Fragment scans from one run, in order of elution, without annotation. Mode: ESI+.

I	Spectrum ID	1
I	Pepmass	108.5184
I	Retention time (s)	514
mz         I(rel)
78.0019    24
87.0057    100
95.0130    50
96.0099    46
//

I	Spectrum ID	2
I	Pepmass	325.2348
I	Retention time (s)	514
mz         I(rel)
88.0422    13
111.1132   5
112.0234   5
118.9208   5
135.1204   7
136.9326   16
154.9416   7
172.9524   11
228.9829   7
265.2570   10
283.1393   5
283.2640   13
291.8492   6
292.1405   30
316.0144   5
323.1770   5
323.2630   9
325.2337   100
//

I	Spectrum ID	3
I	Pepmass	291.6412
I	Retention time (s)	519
mz         I(rel)
95.0755    24
107.0859   33
118.9191   51
136.9318   100
154.9420   79
172.9545   21
174.9537   29
192.9583   34
193.1661   24
210.9741   21
231.9885   22
242.1627   26
254.2511   25
262.1465   35
269.1170   26
271.1566   23
285.9599   26
287.6921   35
//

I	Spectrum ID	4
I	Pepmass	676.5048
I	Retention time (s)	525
mz         I(rel)
230.1363   8
311.1888   3
348.2428   27
348.7449   11
349.2452   3
351.2510   100
352.2548   15
512.3750   16
512.8752   9
513.3788   3
//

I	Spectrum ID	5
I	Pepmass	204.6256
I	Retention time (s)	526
mz         I(rel)
81.0713    15
83.0844    6
98.9766    6
99.8836    6
107.0887   5
119.0054   6
121.9805   6
127.1152   5
131.0020   48
135.1206   12
141.1264   6
149.0128   60
149.1361   8
167.0258   13
193.1163   100
199.0988   5
202.1195   14
203.0926   5
//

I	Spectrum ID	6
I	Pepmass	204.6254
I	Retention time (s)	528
mz         I(rel)
82.0734    10
111.1164   15
116.0674   16
131.0023   82
135.1142   12
138.9624   12
141.9636   14
149.0120   87
150.9721   12
152.8781   9
163.1590   22
167.0224   29
172.0235   13
184.0878   16
184.1120   33
193.1158   100
194.1169   16
202.1231   60
//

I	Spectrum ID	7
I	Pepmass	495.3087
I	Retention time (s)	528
mz         I(rel)
81.0736    9
95.0868    11
98.9854    44
123.1205   11
155.0109   100
173.0214   48
184.0713   9
218.1140   10
229.0485   43
247.0589   22
293.1818   14
327.2830   9
349.2430   10
355.2194   29
356.2210   11
451.3237   10
492.3406   13
495.3050   59
//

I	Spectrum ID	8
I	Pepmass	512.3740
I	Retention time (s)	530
mz         I(rel)
104.1075   3
131.0019   4
223.0491   4
230.1366   14
293.1783   7
311.1902   22
312.1929   6
329.2009   8
348.2432   100
348.7446   33
349.2477   8
510.3951   7
512.3740   18
//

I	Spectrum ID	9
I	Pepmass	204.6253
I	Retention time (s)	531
mz         I(rel)
81.0725    9
83.0853    4
95.0866    6
97.1006    5
112.9932   6
121.1022   6
123.1161   4
131.0014   36
135.1208   4
137.1306   4
149.0123   28
153.1284   3
167.0216   6
184.1111   5
193.1171   100
202.1208   14
//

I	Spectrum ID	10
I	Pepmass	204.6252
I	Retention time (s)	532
mz         I(rel)
81.0714    3
93.0728    5
95.0883    6
109.1019   4
112.9929   6
121.1012   6
123.1182   6
131.0023   34
132.0035   6
135.1207   12
148.9757   3
149.0127   53
167.0245   21
184.1124   14
193.1178   100
194.1234   4
195.1156   4
202.1224   5
//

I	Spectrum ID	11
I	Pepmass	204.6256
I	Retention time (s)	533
mz         I(rel)
81.0720    5
83.0854    3
111.1182   4
121.0909   4
131.0033   29
135.1182   5
149.0138   38
167.0249   13
184.1107   13
193.1174   100
202.1196   15
//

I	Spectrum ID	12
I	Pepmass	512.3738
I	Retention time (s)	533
mz         I(rel)
131.0025   6
184.0706   4
223.0504   6
230.1360   17
293.1787   8
311.1896   20
312.1891   4
329.1976   7
348.2435   100
348.7440   35
349.2480   9
349.7455   4
385.2275   4
466.3252   4
471.2814   6
510.3200   6
510.3912   11
512.3710   13
//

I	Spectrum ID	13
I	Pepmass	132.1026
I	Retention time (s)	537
mz         I(rel)
78.9998    12
86.0980    81
87.9411    10
88.0058    10
98.0087    8
100.0140   9
100.9440   11
109.0296   12
111.0216   20
112.9669   4
113.9586   9
114.9674   6
115.9634   10
121.9656   27
123.9661   6
132.1022   100
//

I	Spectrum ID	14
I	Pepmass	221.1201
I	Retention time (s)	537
mz         I(rel)
79.0561    9
81.0731    9
91.0563    17
119.0872   15
131.0012   62
131.0853   18
148.0835   11
149.0128   58
149.0804   10
167.0091   10
171.1251   10
175.0995   21
178.9580   10
189.1106   10
191.0387   14
207.1210   13
209.2480   13
221.1205   100
//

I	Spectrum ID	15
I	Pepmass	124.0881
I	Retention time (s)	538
mz         I(rel)
84.0359    12
84.9632    9
96.0467    10
100.0352   10
102.9453   15
110.9465   11
116.9692   12
124.0884   100
//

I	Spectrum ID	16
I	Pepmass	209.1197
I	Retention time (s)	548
mz         I(rel)
84.9616    4
97.1044    4
123.0815   4
131.0013   26
147.1187   5
149.0131   12
150.0656   9
151.0093   4
162.0018   4
163.1475   4
164.0965   4
180.0840   4
181.0840   4
181.1065   7
182.0438   4
185.1367   8
190.0788   4
209.1203   100
//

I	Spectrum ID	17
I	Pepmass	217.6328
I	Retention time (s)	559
mz         I(rel)
79.0541    4
81.0713    7
91.0557    6
91.9760    4
95.0858    8
103.9371   4
109.1003   7
131.0012   20
149.0130   22
159.1059   4
161.1365   6
167.0249   15
177.0375   4
197.1180   48
206.1245   100
206.9586   5
207.1251   7
215.1297   6
//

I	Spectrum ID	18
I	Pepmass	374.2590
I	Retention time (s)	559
mz         I(rel)
81.0706    12
83.0884    9
95.0882    6
107.0866   9
109.1022   7
131.0019   9
133.1040   6
137.1427   6
149.0111   7
243.1464   7
245.2300   6
263.2404   42
264.2405   10
319.1940   42
337.2063   65
337.2757   11
338.2050   7
374.2564   100
//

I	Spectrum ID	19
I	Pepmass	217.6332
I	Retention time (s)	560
mz         I(rel)
81.0726    4
95.0878    11
98.9692    4
100.9912   4
112.9903   5
128.9859   6
130.9758   4
131.0041   52
132.0047   5
133.0075   4
149.0125   30
152.9585   6
163.1465   7
167.0217   20
197.1199   52
206.1249   100
206.9500   5
207.1271   5
//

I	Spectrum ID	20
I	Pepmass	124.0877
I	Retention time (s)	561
mz         I(rel)
80.0492    5
83.0556    5
88.9319    6
100.9579   6
101.9518   4
124.0865   100
//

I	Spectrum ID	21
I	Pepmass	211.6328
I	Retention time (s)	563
mz         I(rel)
79.0559    8
81.0684    10
83.0483    9
85.1049    8
86.9770    6
93.0725    15
95.0597    7
97.1031    8
107.0843   7
130.0892   8
131.0029   70
149.0115   39
151.1486   8
167.0228   26
191.1217   12
200.1244   100
209.1371   7
210.1138   7
//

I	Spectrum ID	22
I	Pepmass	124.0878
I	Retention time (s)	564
mz         I(rel)
83.0636    8
84.9482    5
102.9430   5
113.9626   8
116.9724   5
124.0858   100
//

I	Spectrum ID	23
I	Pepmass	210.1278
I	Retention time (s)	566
mz         I(rel)
93.0705    11
95.0884    26
107.0828   22
112.9929   9
121.1007   18
131.0035   56
132.0013   8
135.1212   9
149.0128   65
150.0682   17
152.0840   8
152.1021   11
163.1506   14
165.1505   15
167.0195   26
178.1064   11
192.0888   10
210.1288   100
//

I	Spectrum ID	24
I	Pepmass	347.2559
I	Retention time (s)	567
mz         I(rel)
112.0299   15
130.9991   10
149.1352   5
156.1188   4
217.1507   5
223.0504   12
231.1390   7
295.1992   7
296.1769   8
313.2013   10
313.2879   5
314.1757   4
324.1751   4
328.2228   5
329.2530   4
331.2169   6
345.2316   8
347.2553   100
//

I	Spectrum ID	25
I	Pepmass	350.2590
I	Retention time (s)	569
mz         I(rel)
85.1034    10
95.0848    6
112.0291   25
121.0359   6
131.0024   14
149.0127   9
223.0504   20
231.1435   17
239.2361   26
240.2399   9
295.1951   6
313.2058   14
313.2724   52
314.2766   14
331.2152   24
331.2838   20
332.2917   9
350.2584   100
//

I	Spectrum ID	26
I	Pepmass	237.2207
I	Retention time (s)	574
mz         I(rel)
83.0851    6
97.0550    4
97.0982    6
109.1024   8
111.0835   6
111.1152   7
137.1317   4
149.0891   5
149.1339   10
152.1148   4
153.1311   4
154.9650   5
169.9554   5
181.0576   6
219.1769   4
219.2073   19
221.0194   4
237.2198   100
//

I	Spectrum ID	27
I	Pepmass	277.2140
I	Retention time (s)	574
mz         I(rel)
100.0759   68
137.1318   62
145.0865   71
145.1014   50
149.0216   79
193.0968   100
211.1724   50
273.1388   62
275.2765   71
//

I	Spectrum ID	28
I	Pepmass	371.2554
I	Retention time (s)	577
mz         I(rel)
121.0339   3
123.0436   3
223.0474   7
231.1437   6
295.1942   4
311.2920   6
313.2051   15
331.2190   12
335.2046   3
350.2589   100
350.7627   34
351.2651   4
352.7532   3
359.2684   4
369.2533   4
371.2567   47
//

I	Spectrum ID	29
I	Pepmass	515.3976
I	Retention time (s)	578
mz         I(rel)
112.0295   6
131.0016   4
223.0492   6
231.1436   23
295.1942   8
313.2053   9
331.2161   13
332.2182   4
350.2591   100
350.7606   41
351.2625   7
351.7638   3
387.2419   12
405.2480   4
473.2996   4
513.3546   5
515.3963   24
//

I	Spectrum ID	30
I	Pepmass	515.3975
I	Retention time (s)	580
mz         I(rel)
112.0283   8
131.0028   6
149.0113   4
223.0514   6
231.1433   15
240.1501   3
295.1936   4
313.2056   10
331.2147   11
349.2378   3
350.2584   100
350.7610   38
351.2602   10
387.2448   11
405.2493   5
513.3585   4
515.3965   24
//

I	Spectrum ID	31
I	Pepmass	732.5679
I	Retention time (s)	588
mz         I(rel)
376.2741   13
376.7765   6
379.2822   100
380.2856   17
554.4213   8
554.9225   5
//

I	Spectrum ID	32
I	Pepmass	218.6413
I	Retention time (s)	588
mz         I(rel)
81.0712    14
83.0829    12
93.0706    17
95.0870    24
119.0698   10
131.0021   100
135.1262   11
137.1355   13
149.0111   93
149.1364   15
167.0226   47
198.0839   14
198.1271   30
203.1573   13
207.1340   87
207.2580   13
216.1380   34
217.1001   25
//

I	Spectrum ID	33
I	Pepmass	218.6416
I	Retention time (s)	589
mz         I(rel)
95.0848    13
97.1042    6
100.9964   10
109.1007   7
121.1016   7
125.1360   7
131.0030   45
135.1221   11
144.8166   7
149.0150   43
153.0000   6
166.1659   6
167.0234   6
198.1308   13
200.0732   4
207.1046   11
207.1339   100
217.1019   23
//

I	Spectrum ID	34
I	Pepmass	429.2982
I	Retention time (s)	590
mz         I(rel)
90.0583    2
97.1001    2
120.0827   5
133.1513   2
146.0246   2
166.0847   7
191.1771   2
203.1291   2
227.1557   2
266.2931   5
271.1554   4
321.6890   2
324.2768   7
375.2106   2
375.2788   2
427.2224   2
427.2973   20
429.2981   100
//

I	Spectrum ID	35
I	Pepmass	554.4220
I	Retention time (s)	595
mz         I(rel)
223.0472   4
244.1521   13
321.2093   11
339.2204   25
357.2308   5
376.2726   100
376.7764   47
377.2784   10
395.2478   4
554.4217   26
//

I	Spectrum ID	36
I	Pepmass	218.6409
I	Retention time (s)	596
mz         I(rel)
83.0871    3
98.9771    5
131.0011   15
149.0120   19
149.1311   6
165.1652   3
167.0215   4
198.1250   6
207.1323   100
207.8242   3
208.1398   3
216.1350   7
217.1053   8
//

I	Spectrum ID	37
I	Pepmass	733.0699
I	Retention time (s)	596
mz         I(rel)
184.0736   4
376.2747   11
376.7765   6
379.2823   100
380.2855   19
554.4210   8
554.9219   5
//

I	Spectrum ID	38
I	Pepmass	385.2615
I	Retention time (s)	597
mz         I(rel)
95.0869    51
109.1017   31
123.1159   31
143.0023   23
181.0631   28
205.0204   31
231.0153   36
245.0262   37
247.2454   31
253.1404   31
259.0478   31
265.2491   100
266.2626   26
335.1635   30
339.2915   67
355.1976   94
383.2907   28
385.2585   69
//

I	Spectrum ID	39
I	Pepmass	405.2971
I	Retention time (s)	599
mz         I(rel)
109.1033   1
118.0431   1
148.0724   2
171.1380   33
172.1391   4
265.2548   1
271.1179   1
281.0830   1
319.2000   1
320.1667   2
337.2078   2
338.1964   1
369.1996   2
385.2605   2
385.7523   1
386.2595   2
402.7868   1
405.2987   100
//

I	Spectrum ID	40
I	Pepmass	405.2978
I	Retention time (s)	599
mz         I(rel)
79.0557    1
100.1230   1
171.1385   34
172.1420   3
183.1069   1
318.6901   1
341.3102   1
403.3114   2
405.2974   100
//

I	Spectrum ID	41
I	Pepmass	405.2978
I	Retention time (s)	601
mz         I(rel)
95.0902    2
127.1076   3
171.0438   2
171.1388   66
172.1172   3
172.1405   13
212.8872   3
223.0677   3
229.0098   3
245.0367   3
253.9077   3
255.0695   3
385.2570   3
385.7635   3
386.2570   3
386.7620   3
403.2913   8
405.2971   100
//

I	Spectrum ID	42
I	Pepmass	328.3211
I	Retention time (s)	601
mz         I(rel)
82.0745    3
95.0891    6
111.1129   3
115.0745   3
123.1194   3
147.1165   4
159.1370   3
199.0292   3
224.9637   3
256.8967   2
259.0417   2
263.2310   3
280.8647   3
309.0307   3
310.3018   7
326.2370   3
326.3771   3
328.3200   100
//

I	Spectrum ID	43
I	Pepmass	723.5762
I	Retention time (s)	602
mz         I(rel)
184.0739   3
367.2772   24
368.2892   9
377.2681   5
379.2807   100
380.2867   23
554.9214   5
720.5981   3
//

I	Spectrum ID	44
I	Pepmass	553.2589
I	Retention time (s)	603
mz         I(rel)
224.1724   2
244.1553   3
295.8998   2
339.2275   2
369.3363   3
375.2949   2
376.2760   6
376.7755   4
410.3752   2
419.1712   1
473.9820   2
519.4031   2
526.5573   2
533.2872   1
550.3926   2
551.3465   16
551.6404   2
553.2552   100
//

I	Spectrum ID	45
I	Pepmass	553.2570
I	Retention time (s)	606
mz         I(rel)
109.1035   10
125.0566   7
133.9788   8
142.0257   16
155.0213   9
250.0542   8
291.2014   8
321.2083   9
369.3405   18
373.7555   7
399.2125   8
401.3655   10
454.9495   8
520.3536   8
532.4384   9
536.9958   12
551.2836   7
553.2556   100
//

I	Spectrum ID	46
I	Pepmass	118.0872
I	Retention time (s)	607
mz         I(rel)
76.9331    4
94.9446    5
106.0228   8
118.0880   100
//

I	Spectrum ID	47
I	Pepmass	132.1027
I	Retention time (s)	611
mz         I(rel)
86.0977    62
97.0283    7
106.0128   3
106.0618   6
111.0215   9
115.9688   7
121.9699   6
132.1023   100
//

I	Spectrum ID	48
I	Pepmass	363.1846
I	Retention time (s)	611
mz         I(rel)
131.0020   14
167.0060   17
174.9915   27
179.0602   13
189.0003   17
191.0002   16
193.0046   12
203.0220   15
211.0276   12
215.0291   13
225.0351   15
229.0384   12
231.0486   14
243.0458   13
345.2650   12
345.3014   13
361.1835   22
363.1797   100
//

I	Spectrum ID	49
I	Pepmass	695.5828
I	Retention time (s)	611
mz         I(rel)
184.0707   4
339.2868   100
340.2908   21
341.2924   3
377.2663   8
379.2821   86
380.2870   22
//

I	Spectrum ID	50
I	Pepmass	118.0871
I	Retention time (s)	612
mz         I(rel)
76.0410    6
76.9263    7
94.9436    8
118.0867   100
//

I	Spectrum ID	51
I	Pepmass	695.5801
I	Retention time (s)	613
mz         I(rel)
184.0800   4
339.2867   100
340.2899   33
341.2924   4
369.2117   4
377.2645   10
378.2684   4
379.2815   87
380.2881   12
381.2844   4
//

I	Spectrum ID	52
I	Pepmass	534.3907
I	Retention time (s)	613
mz         I(rel)
142.0243   6
251.0534   4
277.2136   5
282.2817   6
297.2028   5
348.0110   5
362.3777   28
363.3789   7
366.2650   4
373.2650   7
380.3969   10
460.3543   11
493.3714   7
516.3878   5
531.3636   19
532.2956   5
532.3679   9
534.3909   100
//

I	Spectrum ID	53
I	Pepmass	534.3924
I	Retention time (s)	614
mz         I(rel)
104.1072   5
255.0622   5
261.1826   5
279.2322   7
334.2575   4
335.7775   4
362.3781   18
363.3900   5
372.7820   6
376.7752   4
380.2615   5
380.3990   6
397.3642   9
460.3598   6
496.2709   5
531.3660   21
532.3712   8
534.3921   100
//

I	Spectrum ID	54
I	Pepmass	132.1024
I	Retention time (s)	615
mz         I(rel)
79.0034    17
86.0991    95
88.0060    10
89.0048    7
98.0604    8
100.0165   9
102.9422   8
111.0236   8
112.0188   10
115.9647   26
121.9572   9
132.1004   100
//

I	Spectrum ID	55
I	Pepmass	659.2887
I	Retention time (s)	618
mz         I(rel)
81.0715    1
217.1211   2
301.2103   11
302.2162   4
351.2224   3
379.2815   2
485.2497   1
594.8803   1
638.2924   1
639.2995   2
642.2890   2
643.2799   1
655.4824   2
656.4497   4
657.3633   2
657.4272   3
657.4731   7
659.2875   100
//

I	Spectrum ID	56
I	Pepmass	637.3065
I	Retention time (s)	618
mz         I(rel)
161.1379   7
239.0509   9
241.0478   8
331.2104   8
337.0215   21
393.0890   31
450.2046   6
469.1339   8
525.1805   11
526.1887   7
551.4384   6
581.2465   64
582.2458   23
583.2576   6
634.4107   7
634.4550   11
635.4481   9
637.3043   100
//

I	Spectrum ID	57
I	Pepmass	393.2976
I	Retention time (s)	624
mz         I(rel)
126.1019   13
158.9892   14
171.0094   12
181.0558   14
193.9961   11
201.1018   11
242.0819   11
256.9092   11
274.9822   15
299.9841   12
328.8285   12
338.1577   12
345.2188   11
351.2835   24
367.1944   12
372.2015   43
391.2016   19
393.3025   100
//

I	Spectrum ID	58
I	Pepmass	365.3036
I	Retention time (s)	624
mz         I(rel)
123.0424   6
142.0497   6
142.9784   6
152.9962   6
171.0146   6
172.9902   7
182.9927   6
193.0310   6
199.1501   6
203.0132   7
223.0220   6
237.0471   6
340.2153   6
348.2805   6
362.7755   6
363.1826   27
363.2895   9
365.3039   100
//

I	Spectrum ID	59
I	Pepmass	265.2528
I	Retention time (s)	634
mz         I(rel)
84.0915    5
93.0690    4
99.0798    4
111.1195   5
125.1016   6
135.1224   5
137.1357   6
182.1620   6
206.2073   6
223.2445   3
247.2078   3
247.2459   22
265.2556   100
//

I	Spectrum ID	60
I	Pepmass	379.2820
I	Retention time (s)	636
mz         I(rel)
163.0275   13
167.0381   16
179.0846   8
185.0137   14
185.1329   9
198.9850   10
199.0296   12
237.9534   9
241.0749   11
337.1637   16
339.1835   54
340.1818   13
341.1771   16
357.1929   50
359.1889   33
377.1924   9
377.3001   48
379.2840   100
//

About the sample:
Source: Mus musculus
Instrument: maXis
Run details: method: reverse phase C18, ESI positive, maXis Impact HD; health: NASH, obesity, HCC; genotype: wild type; material: feces; strain: C57Bl/6; antibiotics: none; extract: ethanol-water (9:1); time: 11 months; treatment: high-fat diet
Data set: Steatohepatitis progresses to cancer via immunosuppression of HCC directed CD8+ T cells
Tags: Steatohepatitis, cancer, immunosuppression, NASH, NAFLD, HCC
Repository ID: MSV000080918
